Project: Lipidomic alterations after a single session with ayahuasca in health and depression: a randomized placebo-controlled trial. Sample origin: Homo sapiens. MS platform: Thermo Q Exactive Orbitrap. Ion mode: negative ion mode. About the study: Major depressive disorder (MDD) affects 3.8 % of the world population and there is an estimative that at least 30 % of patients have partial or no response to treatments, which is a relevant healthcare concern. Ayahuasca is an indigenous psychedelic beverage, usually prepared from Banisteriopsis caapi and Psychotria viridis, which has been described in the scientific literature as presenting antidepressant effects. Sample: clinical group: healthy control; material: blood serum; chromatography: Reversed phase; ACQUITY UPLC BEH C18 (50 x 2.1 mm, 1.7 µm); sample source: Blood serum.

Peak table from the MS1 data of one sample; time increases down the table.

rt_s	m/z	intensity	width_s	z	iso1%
455	405.2131	7.5e4	4	-	-
457	217.0872	1.0e5	13	-	-
457	197.0822	8.3e4	4	-	-
458	197.9632	1.5e5	21	-	-
458	146.9598	1.0e5	7	-	-
458	336.8938	1.0e5	17	-	-
458	203.9827	8.3e4	18	-	-
459	469.8853	1.1e5	33	-	-
459	190.8947	1.0e5	32	-	-
459	364.9282	7.4e4	16	-	-
460	442.8665	8.0e4	28	-	-
460	371.1711	7.3e4	13	-	-
461	236.9531	1.2e5	81	-	-
461	572.8046	9.9e4	25	-	-
461	430.8355	1.1e5	24	-	-
461	225.1132	7.2e4	7	-	-
462	161.0455	8.2e4	21	-	-
462	145.0870	7.5e4	16	-	-
462	239.0955	7.3e4	20	-	-
464	141.0614	1.2e5	25	-	-
464	216.9884	9.5e4	7	-	-
464	372.8655	9.4e4	30	-	-
464	229.1080	9.3e4	19	-	-
464	217.0895	8.6e4	7	-	-
465	433.9555	1.0e5	30	-	-
465	410.1628	9.1e4	16	-	-
465	435.8610	7.8e4	27	-	-
466	289.9087	1.0e5	32	-	-
466	424.8568	7.1e4	10	-	-
467	146.9599	8.9e4	17	-	-
467	251.1482	8.8e4	16	-	-
467	171.0200	1.3e5	15	-	-
467	217.0171	9.8e4	14	-	-
467	146.9707	7.7e4	19	-	-
467	345.1555	7.6e4	15	-	-
468	169.0170	8.7e4	13	-	-
468	241.1810	8.5e4	32	-	-
469	393.9049	9.9e4	25	-	-
469	123.0565	8.0e4	16	-	-
469	408.8699	9.2e4	27	-	-
469	175.0976	8.2e4	6	-	-
469	459.2612	7.6e4	14	-	-
470	213.0155	9.2e4	45	-	-
470	217.0873	8.2e4	4	-	-
471	581.3652	1.0e5	11	-	-
471	356.9770	8.6e4	19	-	-
471	225.1497	8.0e4	7	-	-
472	141.0113	2.8e5	27	-	-
472	248.0800	1.5e5	12	-	-
472	229.1445	9.2e4	14	-	-
472	470.2607	9.0e4	27	-	-
472	154.0146	8.5e4	9	-	-
472	125.0432	1.1e5	82	-	-
472	375.2026	9.8e4	7	-	-
472	331.1764	8.7e4	39	-	-
472	234.9288	8.5e4	23	-	-
472	461.2398	8.5e4	19	-	-
472	237.9506	7.3e4	4	-	-
473	580.3627	2.8e5	13	-	-
473	299.1865	7.7e4	10	-	-
473	301.1297	7.6e4	16	-	-
474	171.0663	9.9e4	20	-	-
474	140.9863	8.5e4	17	-	-
474	113.0244	7.9e4	8	-	-
474	290.9060	7.1e4	7	-	-
475	549.2596	9.0e4	16	-	-
475	217.0894	8.7e4	9	-	-
475	140.9729	1.3e5	6	-	-
475	259.1553	7.8e4	24	-	-
475	534.8210	7.5e4	6	-	-
476	465.0415	1.3e5	13	-	-
476	241.1447	1.1e5	31	-	-
477	624.2361	1.9e5	36	-	-
477	149.0607	1.3e5	15	-	-
477	375.1662	1.1e5	22	-	-
477	111.0201	1.0e5	10	-	-
478	301.0778	1.1e5	35	-	-
478	142.0121	1.0e5	33	-	-
478	259.1190	9.3e4	6	-	-
478	415.1976	9.2e4	10	-	-
478	127.0765	8.2e4	7	-	-
478	183.0047	7.2e4	4	-	-
478	567.2246	2.2e5	38	-	-
478	569.2231	1.2e5	7	-	-
478	154.0146	1.1e5	3	-	-
478	301.1656	9.4e4	20	-	-
478	182.9886	8.8e4	19	-	-
478	440.2507	8.1e4	7	-	-
479	155.1078	1.2e5	35	-	-
479	371.1705	1.2e5	4	-	-
479	415.2335	1.1e5	40	-	-
479	213.0155	1.1e5	6	-	-
479	169.0170	9.1e4	7	-	-
479	184.0979	8.7e4	7	-	-
480	137.0275	4.0e5	157	-	-
480	217.0147	1.6e5	5	-	-
480	465.0333	1.4e5	5	-	-
480	597.2562	1.2e5	7	-	-
480	291.0078	1.0e5	5	-	-
480	357.1919	1.0e5	33	-	-
480	227.1290	9.4e4	30	-	-
480	333.1558	9.4e4	9	-	-
480	352.9489	9.2e4	45	-	-
480	249.1497	8.0e4	9	-	-
480	403.2332	7.7e4	5	-	-
481	131.0615	1.0e5	16	-	-
481	118.0412	9.3e4	6	-	-
481	298.2469	8.4e4	39	-	-
481	531.3183	7.9e4	6	-	-
481	599.2153	8.3e4	15	-	-
482	178.0955	1.0e5	24	-	-
482	487.2097	8.6e4	6	-	-
482	332.8842	8.4e4	10	-	-
482	621.2989	7.4e4	7	-	-
483	343.1761	1.1e5	27	-	-
484	129.0194	1.3e5	26	-	-
484	568.2260	1.2e5	15	-	-
484	452.0732	1.0e5	19	-	-
484	556.3025	9.5e4	4	-	-
484	172.9618	8.3e4	7	-	-
484	520.2414	4.8e5	85	-	-
484	779.5893	1.8e5	5	-	-
484	200.1738	1.4e5	14	-	-
484	140.9725	1.4e5	6	-	-
484	347.1713	8.1e4	7	-	-
485	197.9632	1.1e5	5	-	-
485	285.0265	1.0e5	10	-	-
485	415.1977	1.0e5	8	-	-
485	231.0874	8.9e4	24	-	-
486	173.0818	1.5e5	9	-	-
486	418.9135	1.2e5	19	-	-
486	361.1870	1.1e5	29	-	-
486	431.0299	1.1e5	7	-	-
486	685.6002	1.0e5	21	-	-
486	341.1963	1.0e5	13	-	-
486	147.9629	1.0e5	7	-	-
486	246.9943	9.7e4	34	-	-
486	341.2700	8.1e4	7	-	-
487	817.5789	1.4e5	13	-	-
487	280.2364	1.3e5	35	-	-
487	141.0921	1.1e5	36	-	-
487	331.1765	1.1e5	7	-	-
487	130.9923	1.1e5	6	-	-
487	517.3019	9.9e4	5	-	-
487	496.8893	9.6e4	12	-	-
487	311.2956	4.9e5	11	1	25
487	245.9969	1.6e5	12	-	-
487	215.1289	1.6e5	25	-	-
487	615.2703	9.7e4	3	-	-
487	171.0200	9.7e4	10	-	-
487	543.3195	8.1e4	12	-	-
488	417.3405	1.3e5	10	-	-
488	544.2321	1.2e5	7	-	-
488	661.5509	9.3e4	4	-	-
489	844.6071	3.7e5	43	1	52
489	298.1565	1.4e5	30	-	-
489	141.0114	2.9e5	10	-	-
489	465.0422	2.9e5	10	-	-
489	375.8944	1.4e5	36	-	-
489	169.0171	1.4e5	9	-	-
489	516.3014	1.1e5	4	-	-
489	216.0045	1.0e5	15	-	-
489	525.3094	9.9e4	9	-	-
489	485.2136	9.0e4	13	-	-
490	225.1133	1.3e5	14	-	-
490	509.3502	1.3e5	8	-	-
490	257.2397	1.3e5	44	-	-
490	213.0154	9.1e4	9	-	-
490	625.2870	8.4e4	12	-	-
491	548.2580	2.9e5	38	-	-
491	157.0506	1.4e5	21	-	-
491	397.3317	1.3e5	26	-	-
491	227.1290	1.2e5	4	-	-
491	159.1026	1.1e5	7	-	-
491	131.0713	1.1e5	18	-	-
491	314.9167	1.0e5	4	-	-
491	403.2704	9.3e4	7	-	-
491	595.2760	9.1e4	6	-	-
491	371.2082	7.7e4	6	-	-
492	445.2674	2.1e5	7	-	-
492	403.1967	1.3e5	30	-	-
492	257.1032	1.3e5	29	-	-
492	141.0243	1.2e5	174	-	-
492	445.2432	1.1e5	33	-	-
492	192.1394	1.1e5	18	-	-
492	430.8356	9.6e4	8	-	-
492	390.9142	1.2e5	17	-	-
493	351.2207	1.8e5	26	-	-
493	259.1190	1.2e5	9	-	-
493	127.0401	1.1e5	10	-	-
494	842.5925	4.7e5	32	-	-
494	857.5184	2.2e5	5	-	-
494	597.2179	2.0e5	32	-	-
494	401.2187	1.6e5	32	-	-
494	141.0621	1.4e5	15	-	-
494	604.2519	1.4e5	4	-	-
494	178.1238	1.4e5	11	-	-
494	779.5895	1.4e5	4	-	-
494	229.1079	1.1e5	10	-	-
494	790.6155	9.0e4	10	-	-
